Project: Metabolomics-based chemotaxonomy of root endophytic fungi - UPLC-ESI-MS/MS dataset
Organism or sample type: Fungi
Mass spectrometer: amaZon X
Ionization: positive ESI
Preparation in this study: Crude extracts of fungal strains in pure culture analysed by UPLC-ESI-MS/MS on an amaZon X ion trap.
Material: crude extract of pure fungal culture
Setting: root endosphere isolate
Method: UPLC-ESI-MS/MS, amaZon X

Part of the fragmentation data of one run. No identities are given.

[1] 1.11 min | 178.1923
- + (up to 5%): 145.927
- ++ (5 to 25%): 157.978
- ++++ (over 60%): 158.905

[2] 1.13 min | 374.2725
- + (up to 5%): 166.045, 175.163, 210.930, 211.803, 260.113, 283.118, 312.929, 314.908, 315.146, 328.185, 330.046, 346.155, 352.991
- ++ (5 to 25%): 155.019, 168.026, 229.917, 239.988, 247.097, 249.015, 296.024, 314.055, 336.289, 337.174, 345.193, 354.143, 355.179
- +++ (25 to 60%): 356.106, 357.133
- ++++ (over 60%): 228.992

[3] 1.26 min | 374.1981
- + (up to 5%): 149.928, 206.990, 225.970, 226.991, 244.892, 246.976, 275.181, 296.027, 301.068, 325.992, 327.760, 346.272, 361.022
- ++ (5 to 25%): 154.969, 168.004, 210.086, 210.992, 230.055, 239.925, 270.024, 315.101, 337.135, 339.053, 345.090, 354.978, 357.032, 359.303
- +++ (25 to 60%): 314.043, 356.089
- ++++ (over 60%): 229.003

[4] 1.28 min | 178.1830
- ++ (5 to 25%): 152.147, 157.903, 159.991, 160.988
- ++++ (over 60%): 158.919

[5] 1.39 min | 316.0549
- + (up to 5%): 112.011, 159.080, 240.024, 244.237, 275.105, 283.078, 288.048, 299.157, 309.277
- ++ (5 to 25%): 129.015, 153.026, 171.005, 189.092, 238.038, 243.071, 256.030, 279.116, 295.990, 296.183, 297.151, 298.025
- +++ (25 to 60%): 100.079, 128.014, 274.060
- ++++ (over 60%): 111.020

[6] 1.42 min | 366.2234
- + (up to 5%): 118.053, 171.004, 232.082
- ++ (5 to 25%): 152.999, 189.019, 260.038, 288.089, 330.106, 349.144
- +++ (25 to 60%): 231.004, 258.944
- ++++ (over 60%): 348.085

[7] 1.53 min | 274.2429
- + (up to 5%): 208.091, 240.085
- ++ (5 to 25%): 243.044, 256.047
- ++++ (over 60%): 242.007

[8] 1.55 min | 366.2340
- + (up to 5%): 154.103, 189.058, 260.018, 331.059, 347.190
- ++ (5 to 25%): 152.990, 231.057, 288.035, 330.074, 349.082
- +++ (25 to 60%): 258.997
- ++++ (over 60%): 348.073

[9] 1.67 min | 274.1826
- + (up to 5%): 100.051, 185.234, 208.068, 208.928, 212.969, 226.177, 231.115, 232.995, 243.959, 244.264, 246.115, 255.123, 257.186
- ++ (5 to 25%): 128.144, 198.026, 227.897, 240.106, 242.973, 245.117, 254.059, 256.090, 256.889
- ++++ (over 60%): 242.010

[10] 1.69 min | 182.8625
- + (up to 5%): 109.136, 149.958
- ++ (5 to 25%): 111.084, 122.108, 125.053, 139.956, 141.910, 157.834, 159.930, 161.115, 163.913, 165.023, 174.803, 182.865
- +++ (25 to 60%): 118.990, 123.052
- ++++ (over 60%): 163.053

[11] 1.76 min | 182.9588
- + (up to 5%): 153.085, 164.122
- ++ (5 to 25%): 105.050, 116.928, 123.064, 135.019, 141.970, 151.022, 159.874, 163.956, 168.123
- +++ (25 to 60%): 119.019
- ++++ (over 60%): 163.108, 165.055

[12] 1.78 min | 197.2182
- + (up to 5%): 136.986, 150.923
- ++ (5 to 25%): 107.052, 121.116, 123.029, 141.055, 158.865, 167.210, 187.208
- +++ (25 to 60%): 153.077, 169.162, 173.989, 177.991, 178.964
- ++++ (over 60%): 134.957, 176.934, 179.170
